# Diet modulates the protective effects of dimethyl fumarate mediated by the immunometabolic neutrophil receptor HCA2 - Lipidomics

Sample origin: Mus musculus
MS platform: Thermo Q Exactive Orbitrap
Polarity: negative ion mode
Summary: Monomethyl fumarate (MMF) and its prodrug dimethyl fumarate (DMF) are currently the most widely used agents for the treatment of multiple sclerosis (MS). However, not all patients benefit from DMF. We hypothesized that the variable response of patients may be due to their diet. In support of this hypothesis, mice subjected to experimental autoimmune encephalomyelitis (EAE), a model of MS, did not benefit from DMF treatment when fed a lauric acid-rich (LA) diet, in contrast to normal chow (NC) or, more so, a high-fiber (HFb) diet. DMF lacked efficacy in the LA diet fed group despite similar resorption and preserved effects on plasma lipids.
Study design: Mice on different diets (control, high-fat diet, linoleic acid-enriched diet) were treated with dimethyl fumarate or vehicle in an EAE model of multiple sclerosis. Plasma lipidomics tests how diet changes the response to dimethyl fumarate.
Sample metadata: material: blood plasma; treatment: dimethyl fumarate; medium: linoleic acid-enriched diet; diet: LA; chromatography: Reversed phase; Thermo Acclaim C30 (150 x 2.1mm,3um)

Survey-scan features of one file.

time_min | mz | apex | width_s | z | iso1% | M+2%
1.64 | 1010.095 | 7.8e4 | 19 | - | - | -
1.69 | 431.220 | 2.8e5 | 10 | - | - | -
1.69 | 307.158 | 1.5e5 | 10 | - | - | -
1.69 | 309.171 | 1.4e5 | 13 | - | - | -
1.69 | 702.032 | 1.2e5 | 31 | - | - | -
1.69 | 582.341 | 1.2e5 | 10 | - | - | -
1.69 | 343.973 | 9.7e4 | 33 | - | - | -
1.69 | 1048.041 | 7.1e4 | 22 | - | - | -
1.69 | 1070.025 | 6.8e4 | 21 | - | - | -
1.72 | 491.337 | 5.1e5 | 13 | 1 | 33 | -
1.72 | 395.243 | 4.1e5 | 11 | 1 | 32 | -
1.72 | 293.175 | 4.1e5 | 13 | - | - | -
1.72 | 313.238 | 2.9e5 | 24 | - | - | -
1.72 | 311.222 | 1.8e5 | 26 | 1 | 25 | -
1.72 | 761.354 | 1.6e5 | 10 | - | - | -
1.72 | 438.213 | 1.3e5 | 12 | - | - | -
1.72 | 257.176 | 1.0e5 | 7 | - | - | -
1.72 | 724.014 | 3.9e4 | 27 | - | - | -
1.74 | 281.175 | 1.0e5 | 18 | - | - | -
1.74 | 591.353 | 7.9e4 | 10 | - | - | -
1.78 | 349.238 | 3.2e5 | 8 | 1 | 15 | -
1.78 | 420.218 | 2.9e5 | 15 | 1 | 38 | -
1.78 | 263.165 | 1.1e5 | 13 | - | - | -
1.78 | 348.233 | 8.1e4 | 10 | - | - | -
1.78 | 730.353 | 7.5e4 | 8 | - | - | -
1.78 | 368.984 | 6.4e4 | 28 | - | - | -
1.78 | 449.327 | 6.0e4 | 22 | - | - | -
1.78 | 1041.022 | 6.0e4 | 15 | - | - | -
1.78 | 445.296 | 5.8e4 | 18 | - | - | -
1.80 | 552.255 | 1.5e5 | 12 | - | - | -
1.80 | 267.114 | 8.1e4 | 10 | - | - | -
1.80 | 768.303 | 7.7e4 | 7 | - | - | -
1.80 | 391.285 | 7.7e4 | 13 | - | - | -
1.80 | 583.256 | 7.6e4 | 22 | - | - | -
1.80 | 387.275 | 5.7e4 | 7 | - | - | -
1.83 | 528.294 | 2.7e5 | 9 | 1 | 16 | -
1.83 | 396.215 | 2.3e5 | 9 | - | - | -
1.83 | 693.135 | 6.3e4 | 15 | - | - | -
1.83 | 340.000 | 4.6e4 | 11 | - | - | -
1.85 | 283.191 | 1.0e5 | 14 | - | - | -
1.85 | 343.062 | 9.5e4 | 14 | - | - | -
1.85 | 478.198 | 4.9e4 | 13 | - | - | -
1.88 | 454.221 | 7.4e4 | 9 | - | - | -
1.88 | 355.212 | 5.5e4 | 9 | - | - | -
1.91 | 510.283 | 2.0e5 | 13 | 1 | 32 | -
1.91 | 413.190 | 5.2e4 | 10 | - | - | -
1.91 | 705.040 | 4.5e4 | 12 | - | - | -
1.91 | 1085.992 | 4.3e4 | 13 | - | - | -
1.91 | 321.147 | 3.5e4 | 16 | - | - | -
1.94 | 403.065 | 1.0e5 | 9 | - | - | -
1.94 | 1047.035 | 5.2e4 | 17 | - | - | -
1.94 | 554.310 | 4.4e4 | 9 | - | - | -
1.94 | 742.991 | 3.9e4 | 7 | - | - | -
1.94 | 315.136 | 3.6e4 | 7 | - | - | -
1.96 | 277.180 | 1.7e5 | 9 | 1 | 19 | -
1.96 | 719.009 | 8.3e4 | 25 | - | - | -
1.96 | 414.232 | 5.8e4 | 6 | - | - | -
1.96 | 785.137 | 5.1e4 | 8 | - | - | -
1.96 | 1063.003 | 4.1e4 | 15 | - | - | -
1.96 | 651.183 | 3.8e4 | 6 | - | - | -
1.99 | 297.153 | 4.3e5 | 11 | - | - | -
1.99 | 710.979 | 1.5e5 | 34 | - | - | -
1.99 | 295.191 | 7.4e4 | 24 | - | - | -
1.99 | 675.039 | 4.7e4 | 20 | - | - | -
1.99 | 690.004 | 4.3e4 | 23 | - | - | -
1.99 | 812.158 | 3.7e4 | 6 | - | - | -
1.99 | 396.961 | 3.7e4 | 20 | - | - | -
1.99 | 344.012 | 3.4e4 | 13 | - | - | -
1.99 | 605.331 | 3.4e4 | 10 | - | - | -
2.01 | 434.972 | 5.3e4 | 27 | - | - | -
2.03 | 617.273 | 8.9e4 | 10 | 1 | 41 | -
2.03 | 377.269 | 7.0e4 | 7 | - | - | -
2.03 | 778.966 | 4.4e4 | 21 | - | - | -
2.06 | 298.156 | 7.3e4 | 12 | - | - | -
2.06 | 733.971 | 5.0e4 | 16 | - | - | -
2.08 | 485.069 | 2.0e5 | 12 | 1 | 29 | -
2.08 | 688.997 | 9.1e4 | 32 | - | - | -
2.08 | 351.181 | 8.6e4 | 12 | - | - | -
2.08 | 543.257 | 7.5e4 | 12 | - | - | -
2.10 | 357.228 | 9.5e4 | 9 | - | - | -
2.10 | 297.207 | 6.3e4 | 14 | - | - | -
2.10 | 425.017 | 3.9e4 | 18 | - | - | -
2.13 | 285.207 | 1.5e5 | 9 | - | - | -
2.13 | 604.326 | 6.6e4 | 14 | - | - | -
2.15 | 610.315 | 2.1e5 | 11 | 1 | 34 | -
2.15 | 593.273 | 2.0e5 | 11 | 1 | 40 | -
2.15 | 550.294 | 1.4e5 | 10 | - | - | -
2.15 | 387.156 | 5.9e4 | 8 | - | - | -
2.15 | 547.957 | 5.3e4 | 15 | - | - | -
2.18 | 586.315 | 1.2e6 | 13 | 1 | 32 | 8
2.18 | 526.294 | 5.2e5 | 13 | 1 | 40 | -
2.18 | 326.187 | 1.2e5 | 15 | - | - | -
2.18 | 419.280 | 8.6e4 | 7 | - | - | -
2.22 | 309.174 | 3.3e5 | 10 | - | - | -
2.22 | 569.273 | 3.2e5 | 12 | - | - | -
2.22 | 315.253 | 2.5e5 | 12 | - | - | -
2.22 | 536.299 | 1.6e5 | 19 | - | - | -
2.22 | 761.505 | 1.1e5 | 10 | - | - | -
2.22 | 560.299 | 6.7e4 | 10 | - | - | -
2.25 | 643.289 | 4.3e5 | 12 | 1 | 29 | -
2.25 | 557.328 | 1.7e5 | 10 | - | - | -
2.25 | 502.271 | 1.5e5 | 10 | - | - | -
2.25 | 455.241 | 1.5e5 | 8 | - | - | -
2.25 | 498.262 | 1.1e5 | 10 | - | - | -
2.25 | 796.333 | 1.1e5 | 10 | - | - | -
2.30 | 311.222 | 3.4e5 | 8 | - | - | -
2.30 | 811.296 | 2.2e5 | 10 | - | - | -
2.30 | 550.314 | 1.1e5 | 6 | - | - | -
2.32 | 979.601 | 8.1e5 | 10 | 1 | 62 | -
2.32 | 580.286 | 7.0e5 | 10 | - | - | -
2.32 | 1086.588 | 3.7e5 | 9 | - | - | -
2.32 | 1047.588 | 3.6e5 | 8 | - | - | -
2.32 | 687.276 | 2.8e5 | 8 | - | - | -
2.32 | 648.274 | 2.8e5 | 10 | - | - | -
2.35 | 1005.615 | 9.6e5 | 12 | - | - | -
2.35 | 391.285 | 6.2e5 | 9 | - | - | -
2.35 | 1079.630 | 5.4e5 | 9 | 1 | 59 | -
2.35 | 277.217 | 2.1e5 | 9 | - | - | -
2.39 | 606.302 | 7.2e5 | 9 | - | - | -
2.39 | 1055.632 | 4.8e5 | 9 | - | - | -
2.39 | 424.246 | 2.9e5 | 9 | - | - | -
2.44 | 429.300 | 8.0e5 | 9 | - | - | -
2.44 | 253.217 | 3.9e5 | 10 | - | - | -
2.47 | 327.232 | 1.2e6 | 12 | - | - | -
2.47 | 582.340 | 1.0e6 | 12 | - | - | -
2.51 | 556.324 | 1.1e6 | 12 | - | - | -
2.51 | 1600.975 | 6.7e5 | 8 | - | - | -
2.55 | 1175.646 | 1.0e6 | 20 | - | - | -
2.55 | 508.267 | 9.3e5 | 11 | - | - | -
2.58 | 633.320 | 6.6e5 | 20 | - | - | -
2.69 | 554.301 | 8.6e5 | 16 | - | - | -
2.69 | 1539.941 | 8.0e5 | 8 | - | - | -
2.69 | 505.257 | 6.6e5 | 16 | - | - | -
2.82 | 300.004 | 2.2e5 | 15 | - | - | -
2.84 | 492.309 | 1.1e6 | 12 | 1 | 31 | -
2.84 | 1177.664 | 4.6e5 | 10 | 1 | 57 | -
2.88 | 341.999 | 2.6e5 | 15 | - | - | -
2.90 | 1159.691 | 1.1e6 | 9 | 1 | 71 | -
2.90 | 593.354 | 7.7e5 | 13 | - | - | -
2.90 | 401.085 | 7.5e5 | 9 | - | - | -
2.90 | 634.372 | 5.8e5 | 11 | - | - | -
2.90 | 1203.680 | 4.9e5 | 9 | - | - | -
2.90 | 1221.651 | 4.5e5 | 9 | - | - | -
2.90 | 329.046 | 3.6e5 | 9 | - | - | -
2.95 | 658.333 | 8.6e5 | 13 | 1 | 33 | -
2.95 | 1153.661 | 8.3e5 | 11 | 1 | 114 | -
2.95 | 344.004 | 2.5e5 | 11 | - | - | -
2.99 | 339.199 | 9.8e5 | 13 | - | - | -
3.06 | 584.299 | 9.7e5 | 13 | - | - | -
3.24 | 288.292 | 8.5e5 | 14 | - | - | -
3.37 | 484.330 | 4.8e5 | 7 | - | - | -
3.37 | 504.309 | 4.4e5 | 7 | - | - | -
3.40 | 1223.665 | 1.0e6 | 9 | 1 | 78 | -
3.40 | 378.240 | 4.6e5 | 18 | - | - | -
3.42 | 702.320 | 4.6e5 | 13 | - | - | -
3.46 | 524.335 | 6.3e5 | 13 | 1 | 23 | -
3.46 | 464.313 | 5.3e5 | 10 | - | - | -
3.46 | 1926.171 | 3.2e5 | 10 | - | - | -
3.46 | 1838.117 | 3.1e5 | 14 | 1 | 106 | -
3.46 | 1181.696 | 2.4e5 | 10 | - | - | -
3.46 | 608.317 | 1.9e5 | 11 | - | - | -
3.46 | 1972.196 | 1.9e5 | 12 | - | - | -
3.46 | 341.999 | 1.4e5 | 15 | - | - | -
3.49 | 653.405 | 8.5e5 | 11 | 1 | 40 | -
3.49 | 307.263 | 5.0e5 | 14 | 1 | 19 | -
3.49 | 660.349 | 4.7e5 | 12 | 1 | 36 | -
3.49 | 701.427 | 3.7e5 | 10 | 1 | 32 | -
3.49 | 745.452 | 3.4e5 | 8 | 1 | 45 | -
3.49 | 1882.143 | 2.9e5 | 12 | 1 | 126 | -
3.49 | 770.308 | 2.2e5 | 10 | - | - | -
3.49 | 728.336 | 2.1e5 | 13 | - | - | -
3.49 | 636.388 | 1.3e5 | 8 | - | - | -
3.49 | 485.384 | 1.1e5 | 8 | - | - | -
3.54 | 1706.041 | 2.4e5 | 17 | 1 | 88 | 43
3.54 | 1794.093 | 2.3e5 | 15 | 1 | 127 | 84
3.54 | 1750.067 | 2.1e5 | 17 | 1 | 127 | -
3.54 | 300.004 | 1.0e5 | 30 | - | - | -
3.59 | 1662.020 | 1.5e5 | 15 | 1 | 115 | -
3.59 | 662.326 | 9.8e4 | 10 | - | - | -
3.63 | 436.282 | 1.1e6 | 13 | 1 | 27 | -
3.63 | 622.333 | 2.1e5 | 15 | - | - | -
3.63 | 1617.990 | 1.8e5 | 15 | 1 | 75 | -
3.63 | 690.320 | 9.1e4 | 10 | - | - | -
3.63 | 550.351 | 6.1e4 | 13 | - | - | -
3.67 | 413.305 | 3.2e5 | 10 | - | - | -
3.67 | 494.288 | 2.3e5 | 10 | - | - | -
3.67 | 682.149 | 2.1e5 | 19 | - | - | -
3.67 | 674.218 | 1.2e5 | 15 | - | - | -
3.67 | 1573.963 | 1.0e5 | 13 | - | - | -
3.67 | 568.176 | 8.7e4 | 12 | - | - | -
3.67 | 562.314 | 5.8e4 | 12 | - | - | -
3.67 | 279.232 | 3.7e4 | 12 | - | - | -
3.71 | 570.171 | 8.9e5 | 22 | 1 | 45 | 9
3.71 | 602.161 | 4.7e5 | 22 | 1 | 41 | -
3.71 | 463.290 | 4.2e5 | 21 | 1 | 26 | -
3.71 | 438.299 | 2.8e5 | 10 | - | - | -
3.71 | 674.184 | 1.3e5 | 12 | 1 | 40 | -
3.71 | 658.172 | 1.1e5 | 12 | - | - | -
3.71 | 1529.938 | 9.5e4 | 10 | - | - | -
3.71 | 256.236 | 4.3e4 | 12 | - | - | -
